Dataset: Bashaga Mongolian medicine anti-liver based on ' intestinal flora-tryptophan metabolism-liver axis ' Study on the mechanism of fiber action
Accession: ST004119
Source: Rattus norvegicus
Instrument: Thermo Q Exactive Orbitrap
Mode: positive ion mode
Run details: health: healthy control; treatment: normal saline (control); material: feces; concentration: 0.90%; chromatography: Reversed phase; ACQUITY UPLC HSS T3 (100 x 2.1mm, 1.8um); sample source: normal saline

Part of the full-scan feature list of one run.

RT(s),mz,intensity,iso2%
274,394.2264,3.2e5,-
274,354.2501,2.8e5,-
274,283.1905,2.3e5,-
274,311.2035,2.3e5,-
274,271.1699,2.2e5,-
274,289.2528,2.2e5,-
274,108.0234,1.5e5,-
276,361.2006,1.5e5,-
279,473.3267,1.9e6,-
279,275.2008,1.2e6,-
279,427.3212,8.8e5,-
279,258.2430,6.2e5,-
279,630.3335,3.2e5,-
279,321.1682,1.8e5,-
279,124.0873,1.3e5,-
281,163.0392,8.0e5,-
281,110.5223,6.8e5,-
281,446.3104,4.2e5,-
281,635.2874,2.0e5,-
283,251.2008,6.0e5,-
283,314.3055,4.9e5,-
283,256.2637,3.9e5,-
283,383.3271,3.1e5,-
283,544.3692,2.1e5,-
283,399.2896,1.9e5,-
283,313.2737,1.8e5,-
285,456.2809,1.2e6,-
285,288.2900,9.8e5,-
285,269.2114,6.4e5,-
285,251.1644,5.8e5,-
285,385.3430,4.9e5,-
285,363.2533,4.1e5,-
285,461.2360,3.9e5,-
285,460.3277,3.6e5,-
285,439.2543,3.3e5,-
285,485.2885,3.1e5,-
285,287.2219,2.8e5,-
285,172.2062,2.1e5,-
285,319.1905,1.9e5,-
285,433.2955,1.6e5,-
285,164.0671,1.5e5,-
285,271.2057,1.2e5,-
285,447.3473,1.2e5,-
285,159.9694,1.1e5,-
287,378.3120,1.0e6,-
287,315.1206,1.0e6,-
287,354.1916,9.6e5,-
287,165.0914,8.1e5,-
287,127.1121,5.0e5,-
287,130.0655,3.6e5,-
287,514.3537,3.3e5,-
287,199.9757,3.0e5,-
287,293.1863,2.6e5,-
287,144.1386,1.6e5,-
287,269.1748,1.4e5,-
287,277.1437,1.3e5,-
287,326.1965,1.2e5,-
287,125.9645,1.2e5,-
290,387.2533,1.6e6,-
290,405.2639,1.5e6,-
290,469.3316,3.8e5,-
290,500.3226,2.4e5,-
290,526.2862,1.6e5,-
290,359.2586,1.5e5,-
290,414.3095,1.3e5,-
292,482.3307,1.4e6,-
292,423.2745,1.1e6,-
292,316.2849,9.6e5,-
292,255.1341,7.9e5,-
292,480.3536,7.4e5,-
292,323.2583,5.7e5,-
292,205.1227,2.4e5,-
292,464.3210,2.1e5,-
292,261.2215,2.1e5,-
292,445.2568,1.7e5,-
292,163.0756,1.6e5,-
292,170.0966,1.3e5,-
292,147.0807,1.2e5,-
294,439.3211,1.9e6,-
294,480.3155,5.9e5,-
294,382.3318,5.1e5,-
294,421.3099,4.3e5,-
294,382.2226,3.6e5,-
294,381.2619,3.2e5,-
294,341.2690,2.5e5,-
294,121.0288,2.1e5,-
294,201.2350,1.4e5,-
294,225.1487,1.1e5,-
296,313.2375,1.9e6,-
296,309.2790,1.0e6,-
296,475.3425,9.8e5,-
296,413.3741,9.6e5,-
296,211.1695,2.8e5,-
296,367.2823,2.7e5,-
296,393.3149,2.2e5,-
298,295.2270,2.2e6,-
298,228.1961,1.9e6,-
298,425.3417,1.2e6,-
298,443.3523,6.5e5,-
298,250.1779,4.5e5,-
298,232.1333,4.1e5,-
298,477.3216,3.2e5,-
298,482.3482,3.0e5,-
298,193.1590,2.8e5,-
298,407.3312,2.4e5,-
298,441.2832,2.1e5,-
298,231.1383,1.6e5,-
298,291.2681,1.6e5,-
298,130.1543,1.4e5,-
298,130.1644,1.4e5,-
298,460.3140,1.2e5,-
298,224.0118,1.1e5,-
300,471.3475,7.1e5,-
300,385.2376,5.3e5,-
300,483.3161,4.8e5,-
300,439.3571,4.7e5,-
300,453.3364,4.4e5,-
300,493.2933,4.0e5,-
300,505.2985,3.4e5,-
300,600.2864,2.0e5,-
300,421.3467,2.0e5,-
300,140.9914,1.8e5,-
300,776.4602,1.7e5,-
300,207.1748,1.6e5,-
300,144.1749,1.1e5,-
303,298.2743,1.7e6,-
303,280.2637,1.7e6,-
303,363.3008,1.4e6,-
303,122.5475,9.9e5,-
303,381.3119,6.5e5,-
303,433.3314,4.3e5,-
303,235.1332,1.9e5,-
303,138.0552,1.4e5,-
303,248.1495,1.1e5,-
305,412.2544,2.2e6,-
305,184.0032,5.1e5,-
305,688.3746,5.0e5,-
305,199.9882,4.9e5,-
305,412.2911,4.3e5,-
305,693.3298,3.5e5,-
305,409.2567,3.3e5,-
305,118.1231,2.6e5,-
305,225.0297,2.5e5,-
305,123.0492,1.7e5,-
305,112.5198,1.6e5,-
305,180.9900,1.4e5,-
305,202.0138,1.1e5,-
307,295.1907,2.2e6,-
307,324.2019,1.9e6,-
307,277.1801,9.6e5,-
307,404.3273,8.4e5,-
307,310.2743,6.8e5,-
307,329.1573,6.7e5,-
307,272.2586,5.6e5,-
307,111.5222,4.7e5,-
307,485.3257,4.0e5,-
307,195.1019,3.7e5,-
307,327.2897,2.9e5,-
307,279.1803,2.3e5,-
307,307.2271,1.5e5,-
307,417.2633,1.2e5,-
307,170.9810,1.2e5,-
307,470.2972,1.2e5,-
309,223.1330,1.2e6,-
309,407.2794,7.6e5,-
309,401.2301,3.3e5,-
309,448.3139,1.5e5,-
309,409.3454,1.3e5,-
309,217.1590,1.3e5,-
311,423.3624,8.5e5,-
311,459.2841,8.4e5,-
311,598.3376,6.2e5,-
311,437.3020,5.2e5,-
311,394.2955,3.7e5,-
311,351.2531,2.0e5,-
311,433.2952,1.9e5,-
314,514.3225,1.4e6,-
314,412.2461,9.4e5,-
314,482.3304,5.4e5,-
314,153.0112,4.2e5,-
314,519.2774,3.7e5,-
314,307.2635,2.9e5,-
316,346.3321,2.2e6,-
316,443.2407,7.1e5,-
316,473.2891,7.1e5,-
316,329.2684,6.8e5,-
316,504.3119,6.2e5,-
316,499.3400,6.1e5,-
316,369.2621,5.1e5,-
316,429.2613,4.2e5,-
316,467.2777,4.2e5,-
316,679.4386,3.8e5,-
316,301.2933,3.7e5,-
316,287.2007,3.4e5,-
316,270.2793,3.4e5,-
316,563.3560,3.1e5,-
316,491.2994,2.6e5,-
316,257.1901,2.6e5,-
316,579.3504,2.4e5,-
316,263.2007,2.4e5,-
316,151.0355,2.4e5,-
316,517.3153,2.1e5,-
316,208.0397,1.9e5,-
316,527.2991,1.3e5,-
318,118.0655,2.2e6,-
318,215.1796,1.9e6,-
318,147.1170,1.7e6,-
318,167.0130,1.7e6,-
318,203.1796,1.7e6,-
318,235.1693,1.6e6,-
318,133.1014,1.6e6,-
318,195.1382,1.5e6,-
318,426.2332,1.4e6,-
318,447.2191,1.4e6,-
318,229.1952,1.4e6,-
318,149.1327,1.4e6,-
318,289.2163,1.4e6,-
318,261.1850,1.4e6,-
318,475.3402,1.3e6,-
318,233.1537,1.3e6,-
318,488.2460,1.3e6,-
318,203.1432,1.3e6,-
318,181.1224,1.3e6,-
318,119.0859,1.2e6,-
318,121.1015,1.2e6,-
318,412.2331,1.2e6,-
318,501.3191,1.0e6,-
318,257.2265,9.3e5,-
318,201.1639,8.8e5,-
318,487.3038,8.7e5,-
318,499.3036,8.5e5,-
318,487.2379,8.5e5,-
318,159.1170,8.4e5,-
318,455.3520,7.5e5,-
318,125.9866,7.3e5,-
318,163.1482,7.0e5,-
318,301.2158,6.9e5,-
318,193.1225,6.5e5,-
318,187.1483,6.4e5,-
318,497.3241,6.3e5,-
318,620.3193,6.2e5,-
318,185.1326,6.2e5,-
318,473.3627,5.8e5,-
318,319.1900,5.5e5,-
318,513.3556,5.4e5,-
318,131.0858,5.0e5,-
318,297.2576,4.8e5,-
318,529.3505,4.8e5,-
318,167.1068,4.7e5,-
318,189.1275,4.6e5,-
318,169.1225,4.6e5,-
318,249.1850,4.5e5,-
318,515.3347,4.5e5,-
318,145.1014,4.5e5,-
318,445.2948,4.4e5,-
318,151.1119,4.3e5,-
318,464.3586,4.2e5,-
318,437.3413,4.2e5,-
318,105.0703,4.1e5,-
318,533.3454,4.1e5,-
318,513.3191,4.1e5,-
318,487.3422,4.1e5,-
318,291.2318,4.0e5,-
318,107.0860,4.0e5,-
318,584.3279,3.9e5,-
318,173.1327,3.9e5,-
318,517.3508,3.8e5,-
318,229.1589,3.6e5,-
318,469.2939,3.6e5,-
318,255.2106,3.3e5,-
318,217.1953,3.3e5,-
318,117.0702,3.2e5,-
318,407.2409,3.2e5,-
318,531.3300,3.1e5,-
318,509.3095,3.0e5,-
318,537.3405,3.0e5,-
318,211.1483,3.0e5,-
318,163.1119,2.9e5,-
318,489.2825,2.9e5,-
318,191.1431,2.9e5,-
318,535.3248,2.9e5,-
318,315.2324,2.8e5,-
318,493.3142,2.8e5,-
318,417.3363,2.7e5,-
318,421.2574,2.7e5,-
318,519.3306,2.6e5,-
318,527.3349,2.4e5,-
318,444.3190,1.3e5,-
320,158.1541,2.0e6,-
320,281.2477,1.9e6,-
320,223.1694,8.1e5,-
320,263.2370,7.3e5,-
320,399.3261,6.2e5,-
320,299.2583,6.1e5,-
320,593.3327,4.8e5,-
320,531.3662,4.4e5,-
320,177.1275,3.4e5,-
320,137.0599,3.2e5,-
320,581.3653,3.2e5,-
320,205.1589,3.1e5,-
320,241.1951,2.7e5,-
320,154.0052,2.5e5,-
320,155.1068,2.4e5,-
320,278.2197,2.4e5,-
320,112.5200,2.3e5,-
320,174.9570,1.8e5,-
320,519.3665,1.8e5,-
320,331.2262,1.1e5,-
322,367.2461,3.5e5,-
322,387.2899,2.5e5,-
322,208.0605,1.6e5,-
322,399.2898,1.3e5,-
324,455.3157,1.2e6,-
324,335.2581,8.4e5,-
324,407.3275,7.7e5,-
324,177.1640,6.6e5,-
324,309.2423,2.7e5,-
324,439.2854,1.7e5,-
324,269.1750,1.1e5,-
324,496.3631,1.1e5,-
326,225.1487,2.1e6,-
326,651.2841,2.0e6,38
326,305.1858,1.2e6,-
326,635.3162,1.0e6,-
326,658.3279,8.2e5,-
326,293.1860,5.7e5,-
326,111.9849,4.3e5,-
326,445.3312,3.7e5,-
326,663.2829,2.8e5,-
326,405.2632,2.2e5,-
326,472.3508,2.0e5,-
326,435.3260,2.0e5,-
329,110.5222,7.2e5,-
329,746.4160,4.1e5,-
329,751.3720,2.3e5,-
329,199.9757,2.0e5,-
329,104.0309,1.6e5,-
329,414.3085,1.5e5,-
329,454.3400,1.3e5,-
329,201.2344,1.3e5,-
331,330.3003,1.6e6,-
331,473.3267,1.6e6,-
331,558.3851,1.4e6,-
331,102.5360,5.0e5,-
331,541.3581,2.6e5,-
331,281.2114,2.3e5,-
331,327.2682,2.1e5,-
331,383.3306,1.7e5,-
331,411.2727,1.6e5,-
331,563.3397,1.5e5,-
331,237.1488,1.4e5,-
333,470.2756,9.7e5,-
333,448.3250,9.1e5,-
333,466.3354,8.5e5,-
333,413.2669,4.5e5,-
335,277.1800,9.4e5,-
335,443.2888,5.7e5,-
335,501.3212,4.7e5,-
335,262.1440,4.4e5,-
335,132.0810,4.0e5,-
335,140.9514,1.6e5,-
335,329.2324,1.4e5,-
337,450.4056,1.3e6,-
337,256.1460,8.9e5,-
337,107.0861,8.6e5,-
337,475.2517,4.0e5,-
337,263.1643,2.5e5,-
337,264.1321,2.0e5,-
337,407.2796,1.8e5,-
337,132.0354,1.2e5,-
337,349.2376,1.1e5,-
339,396.3111,1.1e6,-
339,351.3371,1.1e6,-
339,226.1228,8.9e5,-
339,156.1206,7.2e5,-
339,172.1698,4.8e5,-
339,399.2127,3.7e5,-
339,470.3322,3.0e5,-
339,333.2050,2.7e5,-
339,483.3100,2.4e5,-
339,557.3416,2.0e5,-
339,421.3451,1.6e5,-
339,121.0288,1.5e5,-
339,336.2229,1.4e5,-
339,440.3611,1.3e5,-
339,138.0552,1.2e5,-
342,284.3314,2.0e6,-
342,389.2689,1.2e6,-
342,337.2520,1.1e6,64
342,415.2118,6.2e5,-
342,369.3480,5.0e5,-
342,316.3212,4.3e5,-
342,388.3060,3.8e5,-
342,360.3113,2.3e5,-
342,333.2426,2.0e5,-
342,155.1069,1.9e5,-
342,164.0671,1.9e5,-
342,237.1851,1.7e5,-
342,513.3194,1.4e5,-
342,174.1491,1.3e5,-
